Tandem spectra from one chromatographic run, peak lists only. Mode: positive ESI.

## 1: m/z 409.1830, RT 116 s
strong (>30%): 146.045 188.058
medium (5-30%): 132.067 144.064 189.061 205.086
weak (<5%): 86.040 159.077 206.092 277.116

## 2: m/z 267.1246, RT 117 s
strong (>30%): 120.064 166.072
medium (5-30%): 84.061 103.037 118.049 144.064 147.044 158.084 175.105 183.136

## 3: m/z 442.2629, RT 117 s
strong (>30%): 230.103
medium (5-30%): 84.060 86.077 129.088 133.047 188.057 213.076 215.105 231.107 315.181

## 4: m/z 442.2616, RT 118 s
strong (>30%): 86.078 230.102
medium (5-30%): 84.060 115.068 133.044 139.072 185.151 212.095 213.073 231.104

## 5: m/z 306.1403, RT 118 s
strong (>30%): 98.041 129.086 217.121 245.118
medium (5-30%): 104.035 120.065 133.015 200.095 246.122 304.169

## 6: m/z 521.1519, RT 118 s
strong (>30%): 146.012 217.053
medium (5-30%): 100.004 130.033 147.015 213.076 230.128 241.073 245.050 259.083

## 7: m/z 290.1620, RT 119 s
strong (>30%): 84.026 84.061 86.077 110.053 129.085 132.086 143.102 174.012 189.111 240.124

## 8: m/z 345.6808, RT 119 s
strong (>30%): 84.060 86.075 116.054 127.070 155.066 157.084 173.115 183.100 201.110 262.134

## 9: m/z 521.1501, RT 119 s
strong (>30%): 146.012 217.054
medium (5-30%): 102.037 110.051 130.038 195.064 218.057 242.075 245.051 259.084

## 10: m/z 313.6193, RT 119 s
strong (>30%): 136.060
medium (5-30%): 84.940 86.078 104.035 111.040 116.052 133.017 178.078 197.112 239.028

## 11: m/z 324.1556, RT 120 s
strong (>30%): 86.076 120.064 178.077 272.127
medium (5-30%): 129.086 130.038 177.089 209.096 213.077 269.155

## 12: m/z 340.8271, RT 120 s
strong (>30%): 84.023 84.062 120.065 127.070 155.065 175.106 208.072 260.123
medium (5-30%): 110.056 141.050

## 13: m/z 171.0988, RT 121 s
strong (>30%): 115.038
medium (5-30%): 84.940 86.078 88.935 96.061 98.080 99.006 122.001 126.075 142.049

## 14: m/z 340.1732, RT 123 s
strong (>30%): 110.054 120.064 155.075 175.106 266.116 288.100 305.129 323.138
medium (5-30%): 244.120 249.090

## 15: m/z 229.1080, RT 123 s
strong (>30%): 86.078 116.054
medium (5-30%): 84.025 183.099
weak (<5%): 84.060 94.015 95.068 98.986 156.057 225.079

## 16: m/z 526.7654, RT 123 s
strong (>30%): 110.052 157.119 203.091 223.146 341.210
medium (5-30%): 188.057 195.070 244.145 251.131 299.169

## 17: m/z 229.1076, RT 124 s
strong (>30%): 84.025 86.077 116.053
medium (5-30%): 84.061 84.941 87.081 129.088 183.098
weak (<5%): 117.055 118.924

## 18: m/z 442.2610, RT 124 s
strong (>30%): 86.077 213.077 230.104
medium (5-30%): 133.044 147.063 173.116 185.153 227.094 231.104 244.118

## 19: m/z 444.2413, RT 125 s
strong (>30%): 86.077 147.062 230.103 244.120
medium (5-30%): 130.037 133.043 173.116 213.076 231.106 245.123

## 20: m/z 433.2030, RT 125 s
strong (>30%): 188.057
medium (5-30%): 129.087 146.045 155.066 157.089 159.077 167.072 189.066 205.085
weak (<5%): 130.048

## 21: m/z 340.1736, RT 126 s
strong (>30%): 110.054 147.062 155.078 227.092 244.121 266.116 305.128 323.137
medium (5-30%): 249.089 288.101

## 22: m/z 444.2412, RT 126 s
strong (>30%): 147.062 230.103 244.118
medium (5-30%): 86.077 130.033 173.116 185.154 213.075 227.089 231.103

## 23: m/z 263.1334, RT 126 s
strong (>30%): 86.078 129.086
medium (5-30%): 84.062 120.064 130.070 139.076 147.099 157.118 167.064 195.066

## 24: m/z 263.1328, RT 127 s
strong (>30%): 86.077
medium (5-30%): 84.024 84.061 87.080 104.036 111.038 120.064 133.015 150.043 167.070

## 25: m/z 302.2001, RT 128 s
strong (>30%): 86.077
medium (5-30%): 84.025 84.061 86.039 87.082 129.085 187.132 222.039 243.122 244.122

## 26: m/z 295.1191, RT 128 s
strong (>30%): 84.025 84.061 120.063 166.070
medium (5-30%): 103.036 107.033 121.066 146.011 177.087 186.082

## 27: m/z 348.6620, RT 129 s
strong (>30%): 86.076 157.081 205.089 340.115
medium (5-30%): 110.053 116.053 129.086 147.059 156.065 207.088

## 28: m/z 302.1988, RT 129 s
strong (>30%): 86.077
medium (5-30%): 84.061 110.052 112.069 113.054 129.084 164.975 189.114 272.133 298.099

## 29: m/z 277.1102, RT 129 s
strong (>30%): 84.062 100.003 120.064 130.019 136.060 158.012
medium (5-30%): 84.938 114.020 115.070 166.049

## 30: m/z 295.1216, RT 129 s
strong (>30%): 120.063
medium (5-30%): 84.026 84.063 84.940 110.053 121.067 146.012 158.980 166.072 174.009

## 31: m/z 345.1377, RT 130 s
strong (>30%): 84.061 130.047 136.060 157.083
medium (5-30%): 86.076 110.053 129.088 173.114 205.091 284.130

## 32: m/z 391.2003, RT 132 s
strong (>30%): 189.075 230.128 309.171
medium (5-30%): 84.061 120.064 129.088 164.092 194.108 196.120 216.114

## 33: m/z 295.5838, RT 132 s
strong (>30%): 120.064 166.072
medium (5-30%): 84.943 100.009 102.035 107.030 110.052 129.090 146.013 237.120

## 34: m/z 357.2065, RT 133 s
strong (>30%): 86.078 110.053 127.071 129.085 155.067
medium (5-30%): 84.025 84.060 143.102 197.084 259.092

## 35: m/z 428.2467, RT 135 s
strong (>30%): 147.062 244.119
medium (5-30%): 84.061 86.077 110.053 130.034 157.119 226.107 227.091 245.122

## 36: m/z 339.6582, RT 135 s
strong (>30%): 110.054 120.064 155.076 177.089 244.121 266.116 305.128 323.137
medium (5-30%): 129.085 249.089

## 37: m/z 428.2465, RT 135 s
strong (>30%): 147.061 244.118
medium (5-30%): 86.077 110.053 129.085 130.034 157.119 227.093 245.123
weak (<5%): 115.067

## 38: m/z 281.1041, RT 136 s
strong (>30%): 120.064
medium (5-30%): 84.064 86.077 110.055 112.007 129.088 136.057 158.011 166.071 235.098

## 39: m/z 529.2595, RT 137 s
strong (>30%): 86.040 127.072 129.087 155.066 187.094
medium (5-30%): 110.054 115.070 156.063 171.060 244.121

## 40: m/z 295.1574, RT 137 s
strong (>30%): 84.061 86.077 136.061
medium (5-30%): 84.024 93.026 110.053 112.068 120.065 129.086 166.072

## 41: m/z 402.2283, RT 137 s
strong (>30%): 84.061 86.077 110.054 129.085 133.045 171.098
medium (5-30%): 84.024 112.070 127.071 157.090

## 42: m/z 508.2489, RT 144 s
strong (>30%): 110.054 227.103
medium (5-30%): 86.077 111.056 129.086 209.090 391.204 419.200 508.247
weak (<5%): 84.061

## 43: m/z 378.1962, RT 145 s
strong (>30%): 116.054 136.060
medium (5-30%): 84.061 86.077 110.054 120.065 129.086 176.070 221.095 235.133

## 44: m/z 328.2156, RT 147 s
strong (>30%): 86.077 116.053 185.152
medium (5-30%): 84.061 87.081 117.057 120.064 129.085 229.144
weak (<5%): 186.156

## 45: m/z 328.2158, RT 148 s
strong (>30%): 86.077 116.053 185.152
medium (5-30%): 84.060 120.064 129.086 136.060 183.136 215.126 229.146

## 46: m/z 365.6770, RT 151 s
strong (>30%): 84.061 86.078 110.053 120.064 129.087 136.060 167.067 169.120 188.059 244.154

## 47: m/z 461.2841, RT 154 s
strong (>30%): 110.054 178.121 223.144 251.140
medium (5-30%): 86.077 120.065 129.087 136.060 183.136 224.148

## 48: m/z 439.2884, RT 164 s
strong (>30%): 86.077 183.137 211.133
medium (5-30%): 116.054 126.039 184.138 212.136 229.144 324.222 326.201

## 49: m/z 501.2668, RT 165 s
strong (>30%): 136.060 155.067 169.120 215.127 229.144 230.104
medium (5-30%): 127.071 197.117 272.152 292.122

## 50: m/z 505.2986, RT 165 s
strong (>30%): 136.060 229.144
medium (5-30%): 86.077 183.137 226.107 230.104 230.147 249.149
weak (<5%): 197.116 213.076

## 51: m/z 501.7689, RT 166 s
strong (>30%): 229.144
medium (5-30%): 86.077 127.071 136.060 155.067 169.119 197.117 215.128 230.102 249.149

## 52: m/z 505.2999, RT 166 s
strong (>30%): 136.060 229.144
medium (5-30%): 86.077 120.065 183.137 230.147 249.150
weak (<5%): 137.063 226.106 230.104

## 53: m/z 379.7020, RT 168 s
strong (>30%): 118.069 120.064 143.102 199.096 217.122 227.092 229.108 245.118 268.157 344.177

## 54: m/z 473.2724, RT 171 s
strong (>30%): 217.122 229.144
medium (5-30%): 86.077 120.063 183.136 230.145 245.117
weak (<5%): 129.085 155.069 211.130

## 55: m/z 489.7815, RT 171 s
strong (>30%): 173.115 226.107 229.144 326.201 340.154 453.242
medium (5-30%): 86.077 327.204 341.159 425.249

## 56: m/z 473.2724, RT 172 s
strong (>30%): 217.122 229.144
medium (5-30%): 86.078 116.053 120.064 171.061 183.135 211.131 230.146 245.117

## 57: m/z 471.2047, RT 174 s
strong (>30%): 120.063 171.062 217.072 229.144
medium (5-30%): 86.078 116.056 159.060 183.134 189.074 212.091

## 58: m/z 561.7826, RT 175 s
strong (>30%): 136.060 217.122 235.134
medium (5-30%): 137.064 230.103 245.119 263.129 360.188 430.714 431.217

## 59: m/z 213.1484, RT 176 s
strong (>30%): 140.129
medium (5-30%): 84.062 84.940 86.079 113.017 114.026 114.074 141.132 168.124 213.148

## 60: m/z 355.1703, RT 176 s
strong (>30%): 171.136 297.133 320.138 346.669 347.169
medium (5-30%): 86.078 120.064 177.091 311.132 345.659

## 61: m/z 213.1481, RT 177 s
strong (>30%): 86.076 140.128
medium (5-30%): 84.061 98.040 110.045 114.028 114.075 141.131 168.124 185.154

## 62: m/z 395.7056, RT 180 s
strong (>30%): 86.076 120.065 136.059 155.069 217.126 229.146 233.121 245.120 261.114
medium (5-30%): 290.138

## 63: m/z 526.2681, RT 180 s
strong (>30%): 155.066 229.144
medium (5-30%): 127.070 217.123 313.148 315.159 343.162 371.153 399.202 425.209

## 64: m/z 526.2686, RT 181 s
strong (>30%): 155.067 229.144
medium (5-30%): 136.061 217.123 245.119 341.147 343.156 361.168 399.194 425.207

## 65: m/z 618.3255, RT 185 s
strong (>30%): 86.077 136.060 185.151 213.148 616.313
medium (5-30%): 186.156 229.146 230.100 512.246 540.014

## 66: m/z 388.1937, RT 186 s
strong (>30%): 120.063 171.136 320.135 346.666 359.656 368.664 384.661
medium (5-30%): 297.129 311.133 369.671

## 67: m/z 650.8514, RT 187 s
strong (>30%): 230.102 300.185 337.219
medium (5-30%): 173.117 201.112 213.075 244.119 301.185 365.214 594.326

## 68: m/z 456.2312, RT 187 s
strong (>30%): 136.059 235.134
medium (5-30%): 120.063 137.064 219.137 236.141 263.130 292.121 405.208 439.188

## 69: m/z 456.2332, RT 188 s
strong (>30%): 136.060 235.133
medium (5-30%): 119.032 120.064 137.063 229.111 292.116 383.223 405.199 439.195

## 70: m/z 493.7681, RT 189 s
strong (>30%): 116.053 136.061 217.123
medium (5-30%): 86.076 155.066 235.132 240.160 245.119 263.134 337.216

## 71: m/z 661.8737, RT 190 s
strong (>30%): 245.103
medium (5-30%): 86.077 101.050 136.062 201.113 213.113 246.112 496.308 583.328 584.325

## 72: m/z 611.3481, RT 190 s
strong (>30%): 245.103
medium (5-30%): 86.077 120.064 136.059 197.118 246.105 296.188 455.261 583.317 584.324

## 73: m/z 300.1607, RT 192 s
strong (>30%): 130.051
medium (5-30%): 116.050 130.965 131.057 159.991 202.082 211.116 216.903 217.106 270.986

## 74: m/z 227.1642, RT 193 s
strong (>30%): 86.077 154.144
medium (5-30%): 87.080 114.072 167.051 181.089 182.141 183.143 200.169 227.163

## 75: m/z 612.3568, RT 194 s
strong (>30%): 199.134 227.094 245.105 344.176 583.319
medium (5-30%): 86.077 169.119 355.152 455.254 584.328

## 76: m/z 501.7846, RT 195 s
strong (>30%): 86.077 136.058 155.065 185.153 217.123 229.144 286.171 383.224
medium (5-30%): 213.145 245.114

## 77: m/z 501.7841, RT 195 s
strong (>30%): 86.078 136.062 155.066 185.151 213.149 217.122 229.142 245.115 383.223
medium (5-30%): 399.196

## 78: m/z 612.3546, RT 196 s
strong (>30%): 171.135 197.112 199.095 199.131 227.095 245.103 296.186 342.184 344.174 583.322

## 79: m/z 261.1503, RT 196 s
strong (>30%): 120.064
medium (5-30%): 86.077 103.038 105.052 114.074 121.072 132.063 188.130 216.121 234.156

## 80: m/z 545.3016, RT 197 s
strong (>30%): 173.113 201.112 229.145 383.224
medium (5-30%): 86.078 233.116 245.118 300.180 384.229 453.204

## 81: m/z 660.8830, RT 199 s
strong (>30%): 197.116 227.091 296.191 344.175 395.258 583.326
medium (5-30%): 86.077 169.119 342.176 345.181

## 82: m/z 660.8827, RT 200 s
strong (>30%): 197.117 227.092 296.188 344.175 583.327
medium (5-30%): 86.076 199.097 342.176 345.178 455.261

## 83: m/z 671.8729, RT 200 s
strong (>30%): 169.121 197.116 296.189 395.261
medium (5-30%): 86.077 120.062 187.134 198.114 341.178 342.186

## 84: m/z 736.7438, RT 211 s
strong (>30%): 200.127 474.745 638.346
medium (5-30%): 84.024 101.053 120.066 129.088 199.098 228.124 666.030

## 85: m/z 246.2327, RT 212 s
strong (>30%): 88.056 246.232
medium (5-30%): 89.057 102.074 106.069 184.192 228.223 229.225
weak (<5%): 133.942 169.044

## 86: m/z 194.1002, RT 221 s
strong (>30%): 107.031 135.028
medium (5-30%): 80.030 98.043 108.031 122.043 125.996 136.030 150.991 194.103

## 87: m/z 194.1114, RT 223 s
strong (>30%): 107.031 135.029
medium (5-30%): 90.020 98.040 105.025 105.054 109.041 110.052 140.960 194.109

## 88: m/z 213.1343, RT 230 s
strong (>30%): 84.941
medium (5-30%): 86.076 98.042 102.951 112.906 114.073 123.061 138.113 154.058 176.926

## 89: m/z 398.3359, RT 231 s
strong (>30%): 398.337
medium (5-30%): 84.024 120.063 178.928 187.861 190.923 192.929 256.092 284.138 352.089

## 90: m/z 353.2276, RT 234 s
strong (>30%): 233.180
medium (5-30%): 99.024 103.037 132.076 158.060 188.907 234.185 270.944 286.199 310.911

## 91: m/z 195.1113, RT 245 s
strong (>30%): 107.031 135.028
medium (5-30%): 82.914 84.941 91.036 108.034 128.043 139.019 174.970 175.056

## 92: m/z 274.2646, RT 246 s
strong (>30%): 274.265
medium (5-30%): 84.942 150.885 153.031 178.034 186.874 190.029 191.074 202.049 229.043

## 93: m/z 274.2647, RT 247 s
strong (>30%): 274.265
medium (5-30%): 84.940 88.057 256.255 257.261
weak (<5%): 102.073 106.069 214.904 230.242 260.105

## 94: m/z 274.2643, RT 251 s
strong (>30%): 274.265
medium (5-30%): 88.056 106.069 256.254
weak (<5%): 102.074 158.913 170.950 178.879 230.237 257.259

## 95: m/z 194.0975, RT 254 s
strong (>30%): 107.031 135.030
medium (5-30%): 97.976 98.043 108.036 112.940 114.845 126.990 149.002 152.067

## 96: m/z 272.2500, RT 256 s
strong (>30%): 84.940 86.041 88.059 100.056 212.226 230.238 254.238 256.252 272.249
medium (5-30%): 160.912

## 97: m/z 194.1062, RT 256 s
strong (>30%): 107.031 135.029
medium (5-30%): 77.021 86.082 98.041 108.033 115.943 120.066 131.960 194.105

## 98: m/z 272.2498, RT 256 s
strong (>30%): 254.238 256.255
medium (5-30%): 80.927 86.042 88.058 100.057 102.072 106.067 212.224 272.248

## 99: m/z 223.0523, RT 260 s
strong (>30%): 98.957 151.013 190.990 191.986 206.991 207.020 207.045 208.998
medium (5-30%): 91.036 116.913

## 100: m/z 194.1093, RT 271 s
strong (>30%): 107.030 135.027
medium (5-30%): 108.033 109.079 132.918 134.057 137.030 162.895 179.104 194.109

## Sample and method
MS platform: maXis
Strain: Peptoniphilus lacrimalis DNF00528
Method: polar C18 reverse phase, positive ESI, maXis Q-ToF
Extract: methanol
Time: 72 h anaerobic incubation
Run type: medium control
Medium: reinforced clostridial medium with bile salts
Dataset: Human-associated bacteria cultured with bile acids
